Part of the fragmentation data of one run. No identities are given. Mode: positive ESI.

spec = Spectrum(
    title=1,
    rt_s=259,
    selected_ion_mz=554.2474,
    peaks=[
    (554.2432,100),
    (538.2639,9),
    (537.2361,29),
    (536.2408,27),
    (520.3700,9),
    (519.2400,9),
    (518.2245,23),
    (503.2546,9),
    (502.2717,8),
    (483.2390,9),
    (428.2578,10),
    (391.1733,9),
    (374.7082,9),
    (327.2354,10),
    (310.0731,8),
    (258.1913,9),
    (198.1574,9),
    (134.0492,9)
]
)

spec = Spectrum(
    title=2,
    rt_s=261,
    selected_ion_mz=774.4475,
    peaks=[
    (516.3008,20),
    (499.2930,6),
    (498.2879,27),
    (482.2827,14),
    (481.2805,37),
    (480.2790,100),
    (464.2629,6),
    (463.2688,5),
    (462.2682,32),
    (338.2498,5)
]
)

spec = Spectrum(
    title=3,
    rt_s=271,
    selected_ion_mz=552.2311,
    peaks=[
    (552.2311,100),
    (538.2672,15),
    (536.2650,14),
    (534.2233,24),
    (518.2564,11),
    (494.0691,12),
    (490.1753,11),
    (480.2533,21),
    (479.2649,14),
    (445.2047,12),
    (412.3231,12),
    (411.2516,30),
    (408.2484,24),
    (177.1091,14),
    (163.9787,12),
    (136.0122,13),
    (129.1012,16),
    (98.9894,16)
]
)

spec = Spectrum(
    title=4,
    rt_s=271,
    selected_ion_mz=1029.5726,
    peaks=[
    (1027.5588,10),
    (558.2434,9),
    (536.2634,11),
    (516.2841,12),
    (515.2854,24),
    (514.2825,73),
    (499.2971,12),
    (498.2762,18),
    (497.2806,39),
    (496.2722,100),
    (481.2800,15),
    (480.2763,27),
    (479.2702,13),
    (478.2597,30),
    (462.2636,13),
    (461.2511,12),
    (450.2774,9),
    (208.0659,9)
]
)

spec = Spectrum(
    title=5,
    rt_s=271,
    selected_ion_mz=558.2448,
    peaks=[
    (558.2456,100),
    (556.2462,17),
    (542.1998,10),
    (537.2308,11),
    (519.2581,9),
    (518.2123,9),
    (481.5523,10),
    (464.2618,10),
    (421.6999,12),
    (391.7543,11),
    (360.9185,10),
    (348.2299,11),
    (243.0029,9),
    (209.1252,11),
    (167.1091,9),
    (161.1326,12),
    (149.0081,12),
    (107.0872,15)
]
)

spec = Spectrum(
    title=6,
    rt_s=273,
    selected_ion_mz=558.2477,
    peaks=[
    (558.2504,100),
    (540.3423,10),
    (465.2821,10),
    (412.2507,11),
    (410.1385,10),
    (395.8808,11),
    (378.1436,11),
    (353.2522,11),
    (335.2362,9),
    (312.0673,13),
    (280.1710,9),
    (232.0545,10),
    (187.1494,11),
    (187.1277,11),
    (173.1240,13),
    (144.0635,12),
    (126.0300,12),
    (117.0638,11)
]
)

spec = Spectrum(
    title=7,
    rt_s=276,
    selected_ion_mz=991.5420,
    peaks=[
    (927.2764,11),
    (852.8360,9),
    (784.6807,8),
    (631.8370,8),
    (591.2433,8),
    (559.2504,7),
    (558.2657,8),
    (497.2737,31),
    (496.3580,9),
    (496.2743,100),
    (479.2615,18),
    (478.2639,9),
    (461.1797,7),
    (450.2639,7),
    (428.1792,8),
    (335.2376,7),
    (234.0819,9),
    (126.0257,8)
]
)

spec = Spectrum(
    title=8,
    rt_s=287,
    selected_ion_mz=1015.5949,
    peaks=[
    (538.2126,5),
    (534.3204,6),
    (518.3045,11),
    (517.2991,10),
    (516.2975,48),
    (500.2955,14),
    (499.2905,24),
    (498.2880,81),
    (483.2782,7),
    (482.2806,8),
    (481.2807,21),
    (480.3453,8),
    (480.2756,71),
    (465.2709,7),
    (464.2693,22),
    (463.2657,37),
    (462.2671,100),
    (435.3156,5)
]
)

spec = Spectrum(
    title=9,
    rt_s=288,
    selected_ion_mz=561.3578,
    peaks=[
    (559.2422,20),
    (554.2426,25),
    (481.2818,15),
    (480.2729,21),
    (463.2673,39),
    (462.2672,100),
    (354.1722,16),
    (340.0442,13),
    (337.2534,60),
    (319.2475,27),
    (295.2415,13),
    (257.1954,11),
    (239.1822,14),
    (214.1660,12),
    (213.1669,17),
    (208.0632,22),
    (185.1308,14),
    (184.0785,11)
]
)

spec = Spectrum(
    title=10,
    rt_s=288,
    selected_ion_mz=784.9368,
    peaks=[
    (540.2969,11),
    (539.2830,64),
    (538.2791,100),
    (520.2680,25),
    (517.2963,14),
    (516.2975,45),
    (500.3016,30),
    (499.2914,25),
    (498.2913,85),
    (482.2833,13),
    (481.2847,31),
    (480.2793,62),
    (464.2841,15),
    (463.2722,22),
    (462.2675,99),
    (413.2599,10),
    (337.2506,20),
    (226.2412,14)
]
)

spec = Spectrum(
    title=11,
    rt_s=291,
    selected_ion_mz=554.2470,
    peaks=[
    (554.2474,100),
    (538.2773,9),
    (537.2453,7),
    (536.2399,9),
    (536.1230,6),
    (520.2715,11),
    (503.2582,8),
    (502.2638,8),
    (500.2038,12),
    (485.2555,7),
    (484.2482,10),
    (410.1478,6),
    (337.2417,6),
    (227.1815,6),
    (195.1165,6),
    (167.1200,6),
    (148.0056,11),
    (79.0580,6)
]
)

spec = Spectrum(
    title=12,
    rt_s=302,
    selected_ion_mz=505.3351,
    peaks=[
    (505.3331,100),
    (483.9505,19),
    (412.8726,17),
    (389.0250,16),
    (355.2689,16),
    (353.2904,24),
    (341.2452,13),
    (310.9167,13),
    (305.0039,16),
    (292.2229,14),
    (269.0019,15),
    (243.1364,15),
    (221.1010,14),
    (200.9088,17),
    (196.1252,15),
    (185.0884,13),
    (142.9491,14),
    (123.1214,14)
]
)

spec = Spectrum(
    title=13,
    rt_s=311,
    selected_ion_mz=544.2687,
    peaks=[
    (544.2668,100),
    (542.2532,31),
    (526.2643,9),
    (480.2362,9),
    (472.2024,11),
    (437.4960,9),
    (433.9359,11),
    (398.9519,9),
    (373.2849,13),
    (352.1211,12),
    (309.1665,10),
    (297.0440,13),
    (248.0990,13),
    (221.1660,9),
    (215.1415,11),
    (154.0216,10),
    (119.0877,10),
    (86.1010,10)
]
)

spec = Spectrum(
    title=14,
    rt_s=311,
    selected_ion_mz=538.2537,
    peaks=[
    (538.2496,100),
    (536.2263,44),
    (520.2379,69),
    (505.2890,14),
    (504.2746,29),
    (504.2351,22),
    (502.2333,33),
    (486.2672,22),
    (465.2464,21),
    (450.8726,14),
    (425.1935,14),
    (402.8445,14),
    (329.2370,16),
    (308.0909,16),
    (197.0951,14),
    (148.0065,43),
    (145.1032,18),
    (133.1047,15)
]
)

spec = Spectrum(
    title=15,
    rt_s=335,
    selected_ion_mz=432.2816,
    peaks=[
    (432.2856,100),
    (413.4997,18),
    (355.3370,17),
    (340.0372,22),
    (338.0534,21),
    (331.2064,19),
    (309.2475,22),
    (240.9751,16),
    (227.1753,19),
    (211.1862,16),
    (199.1492,24),
    (199.0679,21),
    (161.1355,21),
    (149.1420,18),
    (133.0981,18),
    (120.0596,17),
    (116.1325,24),
    (83.9767,21)
]
)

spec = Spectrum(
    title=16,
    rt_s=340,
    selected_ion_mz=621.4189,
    peaks=[
    (621.4195,100),
    (565.1790,9),
    (544.9899,9),
    (525.6419,10),
    (499.1279,11),
    (452.7907,9),
    (431.3019,10),
    (423.9399,9),
    (407.9954,9),
    (351.8412,9),
    (338.1110,9),
    (329.9550,9),
    (285.8087,9),
    (268.2881,12),
    (252.9631,10),
    (233.1730,9),
    (159.1203,8),
    (144.0753,9)
]
)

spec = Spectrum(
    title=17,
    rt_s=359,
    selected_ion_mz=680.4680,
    peaks=[
    (638.9975,65),
    (622.1411,78),
    (621.0012,58),
    (562.3530,81),
    (558.2828,78),
    (521.0228,73),
    (507.0025,64),
    (468.1988,73),
    (433.0591,64),
    (408.1288,83),
    (396.7995,69),
    (332.7962,79),
    (304.7440,73),
    (256.9852,64),
    (242.9941,81),
    (232.0851,100),
    (184.0705,63),
    (137.0089,78)
]
)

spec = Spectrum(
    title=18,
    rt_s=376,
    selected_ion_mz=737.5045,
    peaks=[
    (737.5018,100),
    (695.2618,6),
    (672.9836,7),
    (642.3329,6),
    (625.1291,6),
    (578.8145,9),
    (539.0162,9),
    (528.1567,9),
    (438.1891,15),
    (437.1931,13),
    (412.0291,9),
    (291.1672,8),
    (259.0509,7),
    (248.8011,8),
    (231.0957,6),
    (187.1441,7),
    (115.0382,6),
    (104.1112,13)
]
)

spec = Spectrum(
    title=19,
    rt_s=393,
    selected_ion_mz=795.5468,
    peaks=[
    (795.5458,100),
    (793.6380,9),
    (755.0148,7),
    (739.8958,10),
    (735.9161,7),
    (642.0816,8),
    (635.0091,9),
    (625.3533,9),
    (547.2116,10),
    (510.9491,9),
    (489.1998,8),
    (437.1850,8),
    (256.8195,8),
    (231.0023,11),
    (183.0444,9),
    (117.0898,9),
    (105.0708,10),
    (102.0547,7)
]
)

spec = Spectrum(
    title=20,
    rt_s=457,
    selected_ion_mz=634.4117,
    peaks=[
    (631.4119,19),
    (631.3863,12),
    (597.1981,12),
    (482.0589,12),
    (456.3554,10),
    (421.8473,11),
    (341.3044,12),
    (336.1586,16),
    (301.1372,12),
    (296.2464,15),
    (285.7921,12),
    (283.2606,15),
    (275.9449,11),
    (263.9302,12),
    (263.0655,17),
    (184.0732,100),
    (134.0191,16),
    (125.0078,11)
]
)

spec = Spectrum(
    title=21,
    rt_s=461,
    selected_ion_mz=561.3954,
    peaks=[
    (561.3986,100),
    (559.3964,11),
    (559.3447,10),
    (526.2582,14),
    (505.3120,10),
    (501.2672,10),
    (467.1927,10),
    (385.1671,10),
    (325.2495,12),
    (321.2432,11),
    (282.0844,10),
    (253.0837,13),
    (193.1193,13),
    (158.9651,13),
    (129.0766,11),
    (123.0818,13),
    (121.0985,11),
    (81.0712,16)
]
)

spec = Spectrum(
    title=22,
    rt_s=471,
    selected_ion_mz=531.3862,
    peaks=[
    (531.3856,100),
    (523.8439,15),
    (488.3204,12),
    (473.3178,13),
    (449.1440,11),
    (438.9528,13),
    (417.2425,12),
    (390.1237,11),
    (355.2129,13),
    (349.7120,16),
    (311.1972,14),
    (297.2498,12),
    (177.1093,12),
    (153.1568,14),
    (145.0099,11),
    (142.9563,12),
    (129.0968,14),
    (123.1170,17)
]
)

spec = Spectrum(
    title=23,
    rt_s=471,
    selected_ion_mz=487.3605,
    peaks=[
    (487.3625,100),
    (480.7899,13),
    (431.3933,12),
    (357.2877,11),
    (355.1904,9),
    (327.1881,13),
    (299.1996,9),
    (272.9609,9),
    (265.0262,14),
    (234.9402,12),
    (222.2761,17),
    (221.0863,9),
    (210.9982,10),
    (180.9124,13),
    (164.9272,10),
    (144.9333,11),
    (137.0949,12),
    (113.0576,12)
]
)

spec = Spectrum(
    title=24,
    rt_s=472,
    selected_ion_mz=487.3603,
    peaks=[
    (487.3604,100),
    (449.2540,7),
    (429.2106,8),
    (427.2091,7),
    (426.1785,8),
    (401.1552,8),
    (389.1745,8),
    (385.1654,8),
    (372.0537,9),
    (339.2128,6),
    (298.2997,10),
    (296.8972,9),
    (227.8858,7),
    (207.0640,9),
    (205.1092,10),
    (184.0759,8),
    (133.0017,7),
    (123.0841,10)
]
)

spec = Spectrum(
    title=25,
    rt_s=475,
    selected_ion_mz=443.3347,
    peaks=[
    (443.3339,100),
    (438.7239,9),
    (383.3260,12),
    (357.1976,7),
    (354.0376,12),
    (315.2748,12),
    (299.2651,7),
    (294.8728,10),
    (292.8045,13),
    (285.1441,8),
    (266.1958,10),
    (256.1827,9),
    (231.1139,8),
    (216.8566,11),
    (200.9653,7),
    (163.0156,10),
    (151.1562,15),
    (137.0297,11)
]
)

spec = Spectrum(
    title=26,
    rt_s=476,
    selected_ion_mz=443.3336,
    peaks=[
    (443.3329,100),
    (437.0427,10),
    (387.2506,15),
    (383.1852,8),
    (357.1444,9),
    (330.2041,9),
    (319.1724,12),
    (295.0874,11),
    (251.9271,11),
    (213.0472,10),
    (194.0455,8),
    (189.0140,9),
    (185.1342,10),
    (184.0842,13),
    (146.8997,9),
    (135.1165,9),
    (117.0745,11),
    (79.0559,8)
]
)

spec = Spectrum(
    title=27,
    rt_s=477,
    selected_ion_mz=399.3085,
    peaks=[
    (399.3064,100),
    (351.3231,11),
    (349.2434,9),
    (343.2476,10),
    (335.2550,9),
    (322.3551,7),
    (321.1998,14),
    (320.9327,11),
    (296.2911,10),
    (262.0506,14),
    (249.1301,16),
    (227.1328,7),
    (213.0414,8),
    (203.0585,9),
    (189.0549,11),
    (184.8855,12),
    (110.0719,13),
    (107.0830,13)
]
)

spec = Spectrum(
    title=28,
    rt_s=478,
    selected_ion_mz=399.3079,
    peaks=[
    (399.3062,100),
    (384.2756,10),
    (344.2206,11),
    (339.3366,10),
    (339.1316,10),
    (296.2980,12),
    (275.0505,12),
    (259.1146,8),
    (255.1176,9),
    (227.0939,10),
    (211.2059,11),
    (199.0449,12),
    (167.9067,11),
    (167.0706,9),
    (160.0846,12),
    (139.1482,10),
    (123.1235,14),
    (109.1043,18)
]
)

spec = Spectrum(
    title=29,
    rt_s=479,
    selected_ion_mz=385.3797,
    peaks=[
    (383.2904,8),
    (343.2071,6),
    (341.2361,6),
    (339.2121,5),
    (327.0799,8),
    (325.3296,12),
    (324.3766,8),
    (324.3261,100),
    (322.1197,6),
    (309.1664,9),
    (299.7119,14),
    (267.2700,9),
    (196.0610,14),
    (167.0706,11),
    (157.0908,11),
    (95.0851,7),
    (83.0881,14),
    (77.0173,7)
]
)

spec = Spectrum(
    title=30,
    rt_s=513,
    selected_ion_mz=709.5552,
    peaks=[
    (627.3276,13),
    (421.2271,11),
    (381.2848,11),
    (380.2933,31),
    (379.2823,86),
    (379.1960,11),
    (378.2753,12),
    (368.7823,15),
    (355.2728,26),
    (353.2658,100),
    (352.2630,12),
    (342.7620,13),
    (311.2884,13),
    (305.2436,11),
    (224.0221,11),
    (218.9928,11),
    (186.0850,11),
    (184.0717,23)
]
)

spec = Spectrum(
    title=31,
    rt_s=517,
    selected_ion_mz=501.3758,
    peaks=[
    (501.3765,100),
    (499.4797,8),
    (445.2517,9),
    (345.2330,8),
    (342.0377,10),
    (330.1578,9),
    (300.9732,9),
    (277.2576,8),
    (258.9391,9),
    (257.2689,9),
    (248.8796,13),
    (215.0514,11),
    (197.9558,13),
    (197.1344,9),
    (197.0758,9),
    (142.9397,9),
    (125.1324,9),
    (124.9435,10)
]
)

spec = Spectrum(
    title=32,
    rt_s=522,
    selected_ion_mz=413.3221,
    peaks=[
    (413.3237,100),
    (411.2935,10),
    (379.1792,10),
    (375.3337,17),
    (371.1516,13),
    (347.2950,12),
    (301.1513,13),
    (277.2664,14),
    (265.2518,11),
    (252.8392,11),
    (247.2380,11),
    (179.0664,10),
    (177.1087,12),
    (156.0780,10),
    (125.0030,19),
    (115.9628,10),
    (109.1040,11),
    (99.0465,13)
]
)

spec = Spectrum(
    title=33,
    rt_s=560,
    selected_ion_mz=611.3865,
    peaks=[
    (611.3891,100),
    (609.4576,17),
    (371.2482,17),
    (367.2222,17),
    (361.1829,18),
    (346.2076,17),
    (320.2600,17),
    (319.2328,16),
    (284.8484,19),
    (198.0897,22),
    (193.9790,19),
    (175.0990,17),
    (145.0912,16),
    (139.0825,17),
    (115.0811,21),
    (97.0979,21),
    (88.0543,20),
    (87.0458,78)
]
)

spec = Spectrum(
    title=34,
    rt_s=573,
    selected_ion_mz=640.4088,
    peaks=[
    (640.4086,100),
    (638.4398,14),
    (637.1747,14),
    (592.3584,14),
    (476.9753,14),
    (319.2209,14),
    (314.0373,15),
    (313.1045,14),
    (301.2182,17),
    (284.8159,27),
    (265.1624,14),
    (261.1737,18),
    (258.1640,14),
    (233.1857,30),
    (204.1356,17),
    (188.1054,17),
    (145.0892,14),
    (87.0443,13)
]
)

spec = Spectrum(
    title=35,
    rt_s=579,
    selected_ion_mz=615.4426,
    peaks=[
    (615.4415,100),
    (459.2773,12),
    (421.3167,11),
    (379.2075,12),
    (350.2660,14),
    (339.3039,11),
    (333.1839,11),
    (316.1859,11),
    (298.9967,11),
    (271.1776,14),
    (252.9633,16),
    (242.8668,12),
    (241.0456,12),
    (219.0633,11),
    (196.8664,11),
    (182.8909,11),
    (112.1210,13),
    (87.0469,19)
]
)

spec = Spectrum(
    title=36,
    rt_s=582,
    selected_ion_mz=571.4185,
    peaks=[
    (571.4139,100),
    (569.3674,13),
    (569.3237,11),
    (527.2703,12),
    (439.3106,14),
    (437.3171,15),
    (404.2700,13),
    (366.4343,14),
    (324.6685,11),
    (313.2729,12),
    (296.2599,11),
    (287.1478,11),
    (284.8270,12),
    (265.2461,11),
    (227.1299,11),
    (186.9128,13),
    (184.8881,11),
    (144.0778,12)
]
)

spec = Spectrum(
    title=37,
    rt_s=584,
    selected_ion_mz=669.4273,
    peaks=[
    (669.4304,100),
    (666.4941,22),
    (634.2770,21),
    (598.4130,26),
    (533.3358,21),
    (497.3844,22),
    (483.3632,30),
    (417.2463,36),
    (415.2304,35),
    (397.2245,50),
    (332.1651,24),
    (319.2152,32),
    (233.1823,27),
    (227.1275,27),
    (203.1261,28),
    (200.1230,23),
    (101.1010,24),
    (87.0446,34)
]
)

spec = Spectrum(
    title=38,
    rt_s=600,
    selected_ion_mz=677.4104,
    peaks=[
    (677.4043,43),
    (664.4567,13),
    (663.4512,41),
    (616.2300,9),
    (608.3853,19),
    (607.4682,12),
    (607.3927,86),
    (552.3339,32),
    (551.3253,100),
    (545.4504,9),
    (496.7867,9),
    (496.2655,14),
    (495.3235,11),
    (495.2663,63),
    (287.0001,9),
    (227.1272,9),
    (133.0838,10),
    (130.1243,9)
]
)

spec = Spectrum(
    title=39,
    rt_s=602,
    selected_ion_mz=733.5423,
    peaks=[
    (733.5448,100),
    (698.9611,13),
    (688.4324,15),
    (663.5276,14),
    (612.9518,20),
    (557.3475,14),
    (551.3754,15),
    (371.1678,14),
    (307.1843,22),
    (304.8371,16),
    (285.8174,13),
    (227.2017,15),
    (185.0775,41),
    (184.0738,61),
    (163.1246,15),
    (157.1231,13),
    (115.0764,18),
    (98.9815,14)
]
)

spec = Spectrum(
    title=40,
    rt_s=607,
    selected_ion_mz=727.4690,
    peaks=[
    (727.4733,4),
    (687.4420,14),
    (686.4385,50),
    (685.4360,100)
]
)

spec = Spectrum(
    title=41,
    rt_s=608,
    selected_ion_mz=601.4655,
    peaks=[
    (601.4623,100),
    (533.3913,8),
    (532.3405,10),
    (465.3253,9),
    (435.3453,9),
    (432.1575,10),
    (431.3190,8),
    (429.2985,8),
    (427.1636,8),
    (379.1264,9),
    (336.9720,8),
    (313.9491,11),
    (293.2161,10),
    (267.1501,12),
    (267.0786,9),
    (242.2787,8),
    (184.8939,10),
    (163.0004,12)
]
)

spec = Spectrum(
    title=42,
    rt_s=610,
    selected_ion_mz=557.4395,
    peaks=[
    (557.4379,100),
    (551.9269,6),
    (515.8354,8),
    (515.3215,9),
    (509.4041,7),
    (457.2768,5),
    (457.0139,5),
    (445.8640,6),
    (445.3311,8),
    (442.3201,6),
    (397.3101,6),
    (371.1529,8),
    (336.2243,5),
    (315.1477,5),
    (312.1974,7),
    (263.1623,5),
    (258.9581,6),
    (223.1008,7)
]
)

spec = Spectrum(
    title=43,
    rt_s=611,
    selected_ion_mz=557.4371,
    peaks=[
    (557.4373,100),
    (555.4042,8),
    (555.3314,11),
    (538.3469,10),
    (530.2143,10),
    (513.3702,9),
    (499.3326,8),
    (446.3173,10),
    (420.3340,8),
    (385.7308,10),
    (371.2523,9),
    (284.8082,8),
    (251.0983,13),
    (190.9073,9),
    (187.1794,8),
    (90.9805,12),
    (86.0973,12),
    (80.9495,11)
]
)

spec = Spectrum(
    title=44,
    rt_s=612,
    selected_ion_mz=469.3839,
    peaks=[
    (469.3853,100),
    (467.2603,7),
    (455.3445,7),
    (438.1485,8),
    (381.2807,7),
    (345.1023,9),
    (289.1079,8),
    (261.1052,7),
    (227.9302,10),
    (226.2138,10),
    (202.0314,7),
    (185.8895,7),
    (184.8854,8),
    (180.9896,9),
    (175.0305,7),
    (145.8367,7),
    (140.9571,8),
    (107.9672,8)
]
)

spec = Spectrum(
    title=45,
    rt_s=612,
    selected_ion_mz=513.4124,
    peaks=[
    (513.4113,100),
    (511.3579,6),
    (479.3386,5),
    (469.3207,8),
    (408.8227,5),
    (401.2217,5),
    (387.1525,5),
    (344.9989,6),
    (339.1716,5),
    (323.1656,5),
    (310.8391,5),
    (284.8180,5),
    (283.2534,5),
    (280.0409,5),
    (256.2653,13),
    (190.8932,4),
    (99.0784,6),
    (97.0704,6)
]
)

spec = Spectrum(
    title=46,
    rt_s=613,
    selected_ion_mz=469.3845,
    peaks=[
    (469.3856,100),
    (467.3070,10),
    (435.6509,6),
    (427.2855,8),
    (425.3195,8),
    (381.2065,8),
    (303.0829,7),
    (282.1001,13),
    (278.3035,10),
    (254.2415,7),
    (239.2368,8),
    (211.1477,8),
    (191.1870,7),
    (182.8905,8),
    (179.0691,9),
    (164.0039,8),
    (133.0998,7),
    (79.0576,11)
]
)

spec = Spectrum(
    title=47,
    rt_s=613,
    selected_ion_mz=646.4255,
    peaks=[
    (646.4258,100),
    (591.4781,27),
    (479.2293,26),
    (442.7495,25),
    (429.7421,27),
    (371.0714,27),
    (347.2545,27),
    (247.8856,27),
    (236.1629,26),
    (235.1650,34),
    (206.1346,30),
    (196.0189,31),
    (177.1156,27),
    (165.0161,31),
    (144.9353,28),
    (117.0872,27),
    (115.0698,26),
    (101.0567,30)
]
)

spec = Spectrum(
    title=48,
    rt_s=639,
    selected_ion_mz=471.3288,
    peaks=[
    (471.3312,100),
    (469.4543,14),
    (469.3845,28),
    (465.9464,17),
    (415.1329,13),
    (405.2414,12),
    (385.2579,11),
    (302.8272,13),
    (287.1779,14),
    (287.1206,12),
    (247.1634,14),
    (246.1082,15),
    (245.1145,15),
    (231.1436,13),
    (171.0403,11),
    (163.0000,18),
    (134.0211,18),
    (107.9693,12)
]
)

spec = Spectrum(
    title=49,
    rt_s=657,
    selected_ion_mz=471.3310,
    peaks=[
    (471.3289,100),
    (469.3727,14),
    (469.3596,17),
    (467.9927,16),
    (427.3532,16),
    (427.2875,15),
    (348.1011,14),
    (345.1995,16),
    (343.2264,14),
    (323.2132,21),
    (306.8194,16),
    (287.1688,15),
    (208.8959,21),
    (176.0714,21),
    (162.9828,19),
    (162.9093,13),
    (142.9399,19),
    (107.9676,17)
]
)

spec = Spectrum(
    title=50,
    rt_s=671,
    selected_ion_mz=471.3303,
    peaks=[
    (471.3303,100),
    (469.3876,14),
    (469.3225,15),
    (393.1456,16),
    (354.7416,13),
    (278.9851,15),
    (208.0206,17),
    (198.0539,15),
    (193.1195,16),
    (184.8879,25),
    (160.0298,14),
    (157.8620,16),
    (154.0836,15),
    (149.0741,17),
    (135.0084,15),
    (131.0831,13),
    (107.9676,28),
    (80.9211,18)
]
)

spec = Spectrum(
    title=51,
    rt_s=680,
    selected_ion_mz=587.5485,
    peaks=[
    (587.5485,100),
    (585.4338,7),
    (583.3657,9),
    (438.8854,8),
    (413.2932,8),
    (377.0154,8),
    (321.1391,7),
    (286.9893,7),
    (279.1036,8),
    (258.2608,7),
    (256.8188,9),
    (200.8690,8),
    (193.0029,9),
    (132.9876,8),
    (132.0974,8),
    (107.9900,7),
    (99.0863,8),
    (82.9504,9)
]
)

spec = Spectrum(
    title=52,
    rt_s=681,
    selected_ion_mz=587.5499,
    peaks=[
    (587.5484,100),
    (585.5582,11),
    (585.4604,17),
    (585.4031,13),
    (584.3611,12),
    (371.2258,10),
    (330.9673,12),
    (300.8180,10),
    (299.7502,11),
    (267.2119,12),
    (255.2164,11),
    (249.1085,12),
    (228.7778,13),
    (219.0164,11),
    (201.0470,11),
    (196.8665,13),
    (184.8858,10),
    (146.9433,11)
]
)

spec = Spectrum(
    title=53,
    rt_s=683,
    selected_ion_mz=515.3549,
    peaks=[
    (515.3559,100),
    (513.4009,13),
    (512.5201,13),
    (497.4116,14),
    (496.4544,12),
    (412.2432,11),
    (408.7819,12),
    (379.2195,11),
    (280.0117,15),
    (245.1151,13),
    (242.8485,12),
    (233.1856,12),
    (216.9240,13),
    (207.1268,12),
    (206.8952,12),
    (196.2005,12),
    (194.0237,12),
    (182.9691,12)
]
)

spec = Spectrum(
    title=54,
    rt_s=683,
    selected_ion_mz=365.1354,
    peaks=[
    (363.2076,51),
    (363.1697,73),
    (350.3185,69),
    (324.3253,62),
    (323.1521,76),
    (311.1448,50),
    (306.1787,37),
    (289.1425,38),
    (278.1321,40),
    (277.1616,67),
    (191.0943,30),
    (188.0972,73),
    (184.1703,43),
    (183.1802,55),
    (182.8938,56),
    (156.0066,62),
    (152.0619,100),
    (110.1013,89)
]
)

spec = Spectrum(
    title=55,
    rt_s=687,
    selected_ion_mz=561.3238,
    peaks=[
    (561.3237,100),
    (559.5135,52),
    (559.3790,27),
    (515.3203,9),
    (389.1930,9),
    (361.0731,9),
    (322.9583,12),
    (269.7910,9),
    (267.1171,10),
    (222.9786,9),
    (190.9070,8),
    (168.9798,8),
    (163.0000,14),
    (162.0464,9),
    (160.0292,9),
    (148.9110,10),
    (137.0527,8),
    (127.1055,8)
]
)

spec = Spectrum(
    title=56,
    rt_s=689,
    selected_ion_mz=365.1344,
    peaks=[
    (363.1495,35),
    (347.2101,70),
    (345.9482,45),
    (324.3289,73),
    (305.2150,59),
    (293.1370,54),
    (285.1499,49),
    (284.7841,69),
    (266.7726,68),
    (257.1500,81),
    (251.1102,61),
    (229.0568,54),
    (213.0062,39),
    (162.9974,55),
    (158.9621,100),
    (105.0398,65)
]
)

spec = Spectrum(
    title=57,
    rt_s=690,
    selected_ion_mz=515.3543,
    peaks=[
    (515.3472,100),
    (513.4027,11),
    (415.8046,11),
    (415.3507,11),
    (393.0211,11),
    (379.2912,12),
    (371.1569,11),
    (354.8218,11),
    (344.9944,11),
    (301.1476,13),
    (300.9476,11),
    (200.8685,10),
    (181.9586,12),
    (174.9407,13),
    (135.0076,15),
    (107.9691,12),
    (87.1014,13),
    (82.9479,14)
]
)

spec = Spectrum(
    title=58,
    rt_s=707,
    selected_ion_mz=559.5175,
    peaks=[
    (559.5176,100),
    (557.4492,19),
    (515.3176,57),
    (508.3640,19),
    (434.3382,19),
    (434.2594,19),
    (391.2830,18),
    (304.8237,19),
    (299.1964,23),
    (297.9289,23),
    (282.3015,19),
    (259.8002,25),
    (252.2779,19),
    (226.9624,21),
    (218.9547,19),
    (191.0331,23),
    (190.2351,20),
    (90.9787,21)
]
)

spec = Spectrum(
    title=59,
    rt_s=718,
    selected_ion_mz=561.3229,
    peaks=[
    (561.3259,78),
    (559.5886,15),
    (559.5201,100),
    (559.3854,88),
    (559.0358,15),
    (530.5273,16),
    (516.3320,32),
    (499.3965,15),
    (409.2589,20),
    (301.1774,16),
    (298.9943,15),
    (227.2010,17),
    (196.8726,16),
    (158.9642,15),
    (141.0947,22),
    (140.0436,15),
    (105.0017,17),
    (90.9803,16)
]
)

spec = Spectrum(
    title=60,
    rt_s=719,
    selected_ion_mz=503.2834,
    peaks=[
    (503.2817,100),
    (501.3378,11),
    (457.2795,30),
    (399.2391,16),
    (312.0434,10),
    (301.2011,9),
    (275.0875,10),
    (218.9284,9),
    (203.0739,10),
    (185.8858,9),
    (181.0518,9),
    (176.0688,9),
    (162.0503,11),
    (148.9818,9),
    (140.9764,20),
    (129.9929,9),
    (120.9914,9),
    (80.9503,9)
]
)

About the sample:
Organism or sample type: Mus musculus
MS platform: maXis
Preparation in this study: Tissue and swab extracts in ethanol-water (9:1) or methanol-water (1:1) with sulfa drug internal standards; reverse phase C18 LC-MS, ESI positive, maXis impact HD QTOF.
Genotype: specific pathogen free
Extract: ethanol-water (9:1)
Sex: female
Health: healthy
Method: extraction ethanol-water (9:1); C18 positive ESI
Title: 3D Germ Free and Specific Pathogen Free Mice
